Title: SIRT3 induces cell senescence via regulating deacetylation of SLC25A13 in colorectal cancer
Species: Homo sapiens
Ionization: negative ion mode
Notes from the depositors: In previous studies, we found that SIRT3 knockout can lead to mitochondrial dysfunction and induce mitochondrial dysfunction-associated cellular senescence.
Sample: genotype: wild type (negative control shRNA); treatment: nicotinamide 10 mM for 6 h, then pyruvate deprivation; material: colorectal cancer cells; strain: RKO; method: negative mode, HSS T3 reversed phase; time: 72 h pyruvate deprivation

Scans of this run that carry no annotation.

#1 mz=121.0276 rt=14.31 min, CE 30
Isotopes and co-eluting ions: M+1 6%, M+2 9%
strong (>30%): 121.028
medium (5-30%): 94.028
weak (<5%): 108.020 93.033 66.033

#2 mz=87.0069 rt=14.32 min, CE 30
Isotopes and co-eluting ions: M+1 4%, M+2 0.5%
strong (>30%): 87.007
medium (5-30%): 59.012
weak (<5%): 69.262 69.259 63.979 58.718

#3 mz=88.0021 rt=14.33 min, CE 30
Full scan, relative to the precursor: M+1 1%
strong (>30%): 60.991
medium (5-30%): 88.002 71.012 69.095 59.012

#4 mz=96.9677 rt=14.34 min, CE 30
strong (>30%): 78.957
medium (5-30%): 96.968

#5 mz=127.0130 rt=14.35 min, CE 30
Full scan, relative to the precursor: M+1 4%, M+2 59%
strong (>30%): 127.013
medium (5-30%): 84.044 83.048 83.012 82.028
weak (<5%): 108.908 108.097 69.069

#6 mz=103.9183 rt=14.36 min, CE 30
strong (>30%): 103.918
medium (5-30%): 75.007 72.991
weak (<5%): 87.923 86.070 74.023 59.012

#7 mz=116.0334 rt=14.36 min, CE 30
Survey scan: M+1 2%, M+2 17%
strong (>30%): 99.924 73.028
medium (5-30%): 116.033 99.007 74.023
weak (<5%): 98.023 88.039 72.044 59.012

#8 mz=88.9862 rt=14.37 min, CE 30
strong (>30%): 88.986 60.991
medium (5-30%): 87.007 71.012 59.012
weak (<5%): 69.899

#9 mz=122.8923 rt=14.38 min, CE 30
strong (>30%): 122.892 95.012
medium (5-30%): 105.934 96.044 95.031 94.028 87.923 82.028
weak (<5%): 96.015 66.033

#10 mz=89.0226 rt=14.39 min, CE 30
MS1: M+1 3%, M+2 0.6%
strong (>30%): 89.023
medium (5-30%): 60.991
weak (<5%): 87.007 71.012 59.012

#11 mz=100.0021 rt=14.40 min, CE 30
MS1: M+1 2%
strong (>30%): 100.002 72.991 57.033
medium (5-30%): 73.028 59.012

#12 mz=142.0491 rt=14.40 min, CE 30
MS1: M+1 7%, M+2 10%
strong (>30%): 142.049
medium (5-30%): 99.043 71.032 71.012
weak (<5%): 96.103 65.093

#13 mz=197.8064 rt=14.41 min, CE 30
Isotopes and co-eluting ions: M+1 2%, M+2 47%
strong (>30%): 197.806 162.837
medium (5-30%): 160.840 141.911 122.892 103.918
weak (<5%): 169.906 153.898 123.900 61.987

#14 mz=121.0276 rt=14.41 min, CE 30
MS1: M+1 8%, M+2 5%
strong (>30%): 121.028
medium (5-30%): 94.028
weak (<5%): 108.020 66.033

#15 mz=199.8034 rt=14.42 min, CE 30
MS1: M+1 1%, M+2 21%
strong (>30%): 199.803 164.834 162.837
medium (5-30%): 143.908 103.918
weak (<5%): 171.903 155.895 125.897 124.889 61.987

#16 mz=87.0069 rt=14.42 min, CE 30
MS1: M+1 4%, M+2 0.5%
strong (>30%): 87.007
medium (5-30%): 69.260
weak (<5%): 70.843 65.853 59.012 52.391

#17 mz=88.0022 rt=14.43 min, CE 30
strong (>30%): 60.991
medium (5-30%): 88.002 71.012 69.094 59.012

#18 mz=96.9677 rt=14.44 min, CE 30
strong (>30%): 78.957
medium (5-30%): 96.968

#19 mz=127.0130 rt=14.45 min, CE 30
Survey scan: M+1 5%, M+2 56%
strong (>30%): 127.013
medium (5-30%): 98.047 84.044 82.028
weak (<5%): 93.007 86.023 77.945

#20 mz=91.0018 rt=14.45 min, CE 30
strong (>30%): 65.013
medium (5-30%): 79.886 62.022

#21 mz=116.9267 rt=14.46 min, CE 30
strong (>30%): 116.927
medium (5-30%): 99.924 73.028
weak (<5%): 100.924 99.007 74.031 74.023 71.048 59.012

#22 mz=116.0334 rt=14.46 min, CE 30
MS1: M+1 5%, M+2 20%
strong (>30%): 99.924 73.028
medium (5-30%): 116.033 99.007 74.023
weak (<5%): 98.023 88.038 72.044 71.048 59.012

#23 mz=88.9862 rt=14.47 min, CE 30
strong (>30%): 88.986 60.991
medium (5-30%): 87.007 71.012 59.012

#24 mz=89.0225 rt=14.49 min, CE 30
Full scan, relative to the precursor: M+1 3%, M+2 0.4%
strong (>30%): 89.023
medium (5-30%): 60.991
weak (<5%): 87.007 71.012 59.012

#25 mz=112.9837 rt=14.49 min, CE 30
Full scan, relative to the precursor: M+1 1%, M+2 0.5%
strong (>30%): 68.994
medium (5-30%): 112.984 86.023 85.028 69.033
weak (<5%): 96.007

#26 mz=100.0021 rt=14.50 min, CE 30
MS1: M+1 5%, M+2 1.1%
strong (>30%): 100.002 72.991 57.033
medium (5-30%): 73.028 59.012
weak (<5%): 83.012 71.012

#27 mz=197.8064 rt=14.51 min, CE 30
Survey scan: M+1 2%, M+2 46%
strong (>30%): 197.806 162.837 160.840
medium (5-30%): 141.911 103.918
weak (<5%): 123.900 122.892 61.987

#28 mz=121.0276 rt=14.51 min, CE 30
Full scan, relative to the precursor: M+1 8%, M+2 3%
strong (>30%): 121.028
medium (5-30%): 94.028
weak (<5%): 108.020 93.033 66.033

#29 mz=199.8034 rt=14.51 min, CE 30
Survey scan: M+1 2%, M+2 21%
strong (>30%): 199.803 164.834 162.837
medium (5-30%): 143.907 103.918
weak (<5%): 171.903 139.111 125.897 124.890 61.987

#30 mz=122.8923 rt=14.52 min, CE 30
strong (>30%): 122.892 95.012 87.924
medium (5-30%): 105.934 96.044 95.031 94.028
weak (<5%): 82.028 67.028 66.033

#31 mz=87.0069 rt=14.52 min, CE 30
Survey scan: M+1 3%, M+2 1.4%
strong (>30%): 87.007
medium (5-30%): 69.261
weak (<5%): 84.840 65.669 59.012 51.349

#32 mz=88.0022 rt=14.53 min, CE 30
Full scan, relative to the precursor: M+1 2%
strong (>30%): 60.991
medium (5-30%): 71.012 69.096 69.093 59.012
weak (<5%): 88.002

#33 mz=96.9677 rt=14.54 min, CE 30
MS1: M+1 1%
strong (>30%): 78.957
medium (5-30%): 96.968

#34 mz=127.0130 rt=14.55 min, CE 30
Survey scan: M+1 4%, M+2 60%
strong (>30%): 127.013
medium (5-30%): 86.023 84.044 83.048 82.028
weak (<5%): 94.874 83.011 57.970

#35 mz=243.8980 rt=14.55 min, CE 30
strong (>30%): 243.898 197.905 61.987
medium (5-30%): 124.889
weak (<5%): 160.840

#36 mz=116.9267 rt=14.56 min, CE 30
strong (>30%): 116.927
medium (5-30%): 99.924 73.028
weak (<5%): 100.924 99.007 74.023 72.007 71.048 59.012

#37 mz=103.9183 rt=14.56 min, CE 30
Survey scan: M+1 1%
strong (>30%): 103.918
medium (5-30%): 75.007 72.991
weak (<5%): 87.923 59.012

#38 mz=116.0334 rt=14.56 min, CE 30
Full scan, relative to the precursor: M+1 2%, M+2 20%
strong (>30%): 99.924 73.028
medium (5-30%): 116.033 99.007 98.023 74.023
weak (<5%): 88.039 72.044 71.048 59.012

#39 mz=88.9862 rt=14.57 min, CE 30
strong (>30%): 88.986 60.991
medium (5-30%): 87.007 71.012 59.012

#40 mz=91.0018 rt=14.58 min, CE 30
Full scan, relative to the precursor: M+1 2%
strong (>30%): 65.013
medium (5-30%): 71.031 62.995 57.994 53.060

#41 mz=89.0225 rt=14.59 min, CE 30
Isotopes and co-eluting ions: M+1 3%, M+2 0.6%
strong (>30%): 89.023
medium (5-30%): 60.991
weak (<5%): 87.007 71.012 59.012

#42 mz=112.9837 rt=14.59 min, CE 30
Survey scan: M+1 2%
strong (>30%): 68.994
medium (5-30%): 112.984 85.028 69.033

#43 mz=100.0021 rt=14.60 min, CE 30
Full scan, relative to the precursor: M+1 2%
strong (>30%): 100.002 72.991 57.033
medium (5-30%): 83.012 73.028 59.012
weak (<5%): 71.012

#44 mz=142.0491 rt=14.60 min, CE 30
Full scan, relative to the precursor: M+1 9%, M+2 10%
strong (>30%): 142.049
medium (5-30%): 123.900 99.043
weak (<5%): 90.053 71.012 59.901

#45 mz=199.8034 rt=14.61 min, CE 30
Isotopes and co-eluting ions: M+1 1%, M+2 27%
strong (>30%): 199.803 164.834 162.837
medium (5-30%): 103.918
weak (<5%): 171.904 156.101 155.895 143.907 124.889 61.987

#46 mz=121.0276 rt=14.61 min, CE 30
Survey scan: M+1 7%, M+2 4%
strong (>30%): 121.028
medium (5-30%): 94.028
weak (<5%): 108.020 93.033 68.916 66.033

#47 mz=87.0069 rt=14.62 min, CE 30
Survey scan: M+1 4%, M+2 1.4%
strong (>30%): 87.007
medium (5-30%): 69.259
weak (<5%): 72.594 66.790 59.012

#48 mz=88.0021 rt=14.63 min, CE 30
strong (>30%): 60.991
medium (5-30%): 71.012 68.928
weak (<5%): 88.002 59.012

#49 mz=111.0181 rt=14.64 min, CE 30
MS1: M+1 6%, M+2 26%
strong (>30%): 111.018
weak (<5%): 78.957 68.012 67.028 67.017

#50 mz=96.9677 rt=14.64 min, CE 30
strong (>30%): 78.957
medium (5-30%): 96.968

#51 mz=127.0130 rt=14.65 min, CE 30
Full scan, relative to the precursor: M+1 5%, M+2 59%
strong (>30%): 127.013
medium (5-30%): 84.044 82.028

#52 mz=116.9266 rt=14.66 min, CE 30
strong (>30%): 116.927
medium (5-30%): 99.924 73.028
weak (<5%): 100.924 99.007 74.023 72.007 59.012

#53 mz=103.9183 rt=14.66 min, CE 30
strong (>30%): 103.918
medium (5-30%): 75.007 72.991
weak (<5%): 98.899 87.923 74.023 72.007 59.012

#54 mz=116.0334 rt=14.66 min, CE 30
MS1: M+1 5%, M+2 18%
strong (>30%): 99.924 73.028
medium (5-30%): 116.033 99.007 74.023 59.012
weak (<5%): 98.023 88.038 72.044 71.048

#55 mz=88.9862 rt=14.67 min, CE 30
strong (>30%): 88.986 60.991
medium (5-30%): 87.007 71.012
weak (<5%): 59.012

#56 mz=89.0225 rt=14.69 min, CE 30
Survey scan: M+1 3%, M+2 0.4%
strong (>30%): 89.023
medium (5-30%): 60.991
weak (<5%): 87.007 71.012 59.012

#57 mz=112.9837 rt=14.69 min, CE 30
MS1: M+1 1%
strong (>30%): 68.994
medium (5-30%): 112.984 85.027 69.033

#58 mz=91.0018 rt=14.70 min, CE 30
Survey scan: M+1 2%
strong (>30%): 65.013
medium (5-30%): 70.046 70.043 62.995 59.959

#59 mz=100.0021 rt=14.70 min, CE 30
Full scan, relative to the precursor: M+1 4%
strong (>30%): 100.002 73.028 72.991 57.033
medium (5-30%): 59.012
weak (<5%): 83.012

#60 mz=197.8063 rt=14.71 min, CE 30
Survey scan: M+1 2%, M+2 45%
strong (>30%): 197.806 162.837 160.840
medium (5-30%): 141.911 103.918
weak (<5%): 123.900 122.892 61.987

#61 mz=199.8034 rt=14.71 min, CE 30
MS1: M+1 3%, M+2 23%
strong (>30%): 199.803 164.834 162.837
medium (5-30%): 103.918
weak (<5%): 171.903 143.908 139.111 125.897 124.889 61.986

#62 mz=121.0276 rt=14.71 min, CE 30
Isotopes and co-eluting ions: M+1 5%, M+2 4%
strong (>30%): 121.028
medium (5-30%): 94.028
weak (<5%): 108.020 93.033 69.020 66.033

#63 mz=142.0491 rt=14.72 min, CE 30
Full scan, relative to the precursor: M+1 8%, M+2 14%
strong (>30%): 142.049
medium (5-30%): 99.043
weak (<5%): 123.900 114.053 85.028

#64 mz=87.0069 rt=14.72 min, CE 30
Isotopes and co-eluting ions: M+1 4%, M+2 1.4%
strong (>30%): 87.007
medium (5-30%): 69.260
weak (<5%): 74.387 69.257 59.012 51.607

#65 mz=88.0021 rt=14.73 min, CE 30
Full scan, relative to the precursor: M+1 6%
strong (>30%): 60.991
medium (5-30%): 71.012 68.928 59.012

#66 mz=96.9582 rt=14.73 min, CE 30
strong (>30%): 96.958 78.957

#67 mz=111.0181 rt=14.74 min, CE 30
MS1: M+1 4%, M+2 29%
strong (>30%): 111.018
weak (<5%): 84.044 83.048 78.957 68.012 67.028 67.017

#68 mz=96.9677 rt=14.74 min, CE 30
strong (>30%): 78.957
medium (5-30%): 96.968

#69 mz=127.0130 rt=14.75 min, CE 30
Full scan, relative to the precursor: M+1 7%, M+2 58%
strong (>30%): 127.013 82.028
medium (5-30%): 84.044
weak (<5%): 83.012

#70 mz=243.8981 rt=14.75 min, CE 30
strong (>30%): 243.898 197.905 61.987
medium (5-30%): 124.889
weak (<5%): 160.840

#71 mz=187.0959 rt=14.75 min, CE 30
strong (>30%): 187.096 141.866 125.095
medium (5-30%): 159.877 157.861 125.871 122.892 115.919 99.924 61.987

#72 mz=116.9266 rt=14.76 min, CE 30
strong (>30%): 116.927 73.028
medium (5-30%): 99.924
weak (<5%): 100.924 99.007 74.031 74.023 71.048 59.012

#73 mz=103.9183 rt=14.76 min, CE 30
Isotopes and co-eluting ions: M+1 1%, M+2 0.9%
strong (>30%): 103.918
medium (5-30%): 75.007 72.991
weak (<5%): 87.923 72.007 67.966 59.012 58.010

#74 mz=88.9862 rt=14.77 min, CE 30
strong (>30%): 88.986 60.991
medium (5-30%): 87.007 71.012

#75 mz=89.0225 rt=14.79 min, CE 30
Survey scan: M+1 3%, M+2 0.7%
strong (>30%): 89.023
medium (5-30%): 60.991
weak (<5%): 87.007 71.012 59.012

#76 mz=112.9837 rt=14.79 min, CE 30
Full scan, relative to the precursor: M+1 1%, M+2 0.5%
strong (>30%): 68.994
medium (5-30%): 112.983 85.028 69.033

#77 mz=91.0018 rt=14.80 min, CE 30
strong (>30%): 65.013
medium (5-30%): 50.002

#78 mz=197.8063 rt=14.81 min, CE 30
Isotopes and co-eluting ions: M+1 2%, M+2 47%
strong (>30%): 197.806 162.837 160.840
medium (5-30%): 141.911 103.918
weak (<5%): 122.892

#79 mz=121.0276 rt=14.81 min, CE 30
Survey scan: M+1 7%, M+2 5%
strong (>30%): 121.028
medium (5-30%): 94.028
weak (<5%): 108.020 66.033

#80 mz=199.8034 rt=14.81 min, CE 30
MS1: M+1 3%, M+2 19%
strong (>30%): 199.803 164.834 162.837
medium (5-30%): 143.908 103.918
weak (<5%): 124.890 69.019 61.986

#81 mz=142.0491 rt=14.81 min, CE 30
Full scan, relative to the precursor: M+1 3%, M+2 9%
strong (>30%): 142.049
medium (5-30%): 120.645 99.043 96.838 70.044
weak (<5%): 106.615 103.426

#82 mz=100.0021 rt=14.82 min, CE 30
strong (>30%): 100.002 72.991 57.033
medium (5-30%): 73.028 59.012
weak (<5%): 83.012 71.012 55.017

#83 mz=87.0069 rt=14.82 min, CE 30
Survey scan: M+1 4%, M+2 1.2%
strong (>30%): 87.007
medium (5-30%): 69.258
weak (<5%): 70.795 59.012

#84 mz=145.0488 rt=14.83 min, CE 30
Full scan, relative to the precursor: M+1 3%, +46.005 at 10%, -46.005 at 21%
strong (>30%): 145.048 102.033 101.059 99.080 83.048
medium (5-30%): 115.919 102.054 101.950 76.951 59.012

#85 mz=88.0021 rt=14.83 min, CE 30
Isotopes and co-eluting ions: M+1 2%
strong (>30%): 60.991
medium (5-30%): 71.012 59.012
weak (<5%): 88.002 71.034

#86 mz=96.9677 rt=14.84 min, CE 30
strong (>30%): 78.957
medium (5-30%): 96.968

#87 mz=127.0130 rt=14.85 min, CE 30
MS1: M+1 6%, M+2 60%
strong (>30%): 127.013
medium (5-30%): 84.044 82.028
weak (<5%): 120.913 83.049 65.063 59.005

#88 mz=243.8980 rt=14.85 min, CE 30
strong (>30%): 243.898 197.905 61.987
medium (5-30%): 124.889

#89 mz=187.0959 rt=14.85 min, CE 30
strong (>30%): 187.096 141.866 125.095
medium (5-30%): 159.892 159.877 157.861 125.871 122.892 99.924 61.987

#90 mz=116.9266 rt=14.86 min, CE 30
strong (>30%): 116.927 73.028
medium (5-30%): 99.924
weak (<5%): 100.924 99.007 74.023 71.048 59.012

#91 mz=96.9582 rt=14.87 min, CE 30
strong (>30%): 96.958 78.957

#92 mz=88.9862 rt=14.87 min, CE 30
strong (>30%): 88.986 60.991
medium (5-30%): 71.012 59.012

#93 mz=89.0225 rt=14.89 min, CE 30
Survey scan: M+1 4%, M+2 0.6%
strong (>30%): 89.023
medium (5-30%): 60.991
weak (<5%): 87.007 71.012 59.012

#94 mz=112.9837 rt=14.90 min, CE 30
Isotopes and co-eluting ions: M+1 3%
strong (>30%): 68.994
medium (5-30%): 112.984 85.028 69.033

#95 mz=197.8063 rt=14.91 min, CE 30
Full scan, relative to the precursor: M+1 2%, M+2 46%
strong (>30%): 197.806 162.837 160.840
medium (5-30%): 141.911 103.918
weak (<5%): 123.900 122.892

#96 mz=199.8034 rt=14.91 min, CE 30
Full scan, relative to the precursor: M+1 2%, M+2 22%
strong (>30%): 199.803 164.834 162.837
medium (5-30%): 103.918
weak (<5%): 143.908 124.889 61.986

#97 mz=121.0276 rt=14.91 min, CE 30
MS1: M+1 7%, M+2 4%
strong (>30%): 121.028
medium (5-30%): 94.028
weak (<5%): 108.019 93.032 69.022 66.033

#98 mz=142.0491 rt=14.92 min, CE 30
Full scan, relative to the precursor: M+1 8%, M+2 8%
strong (>30%): 142.049
medium (5-30%): 100.039 99.043
weak (<5%): 138.167 52.997

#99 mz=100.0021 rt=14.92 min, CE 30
strong (>30%): 100.002 72.991 57.033
medium (5-30%): 73.028 71.012 59.012
weak (<5%): 71.032 51.057

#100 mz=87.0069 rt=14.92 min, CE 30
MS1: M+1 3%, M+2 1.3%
strong (>30%): 87.007
medium (5-30%): 69.259
weak (<5%): 64.139 59.840 59.012 57.072 54.292
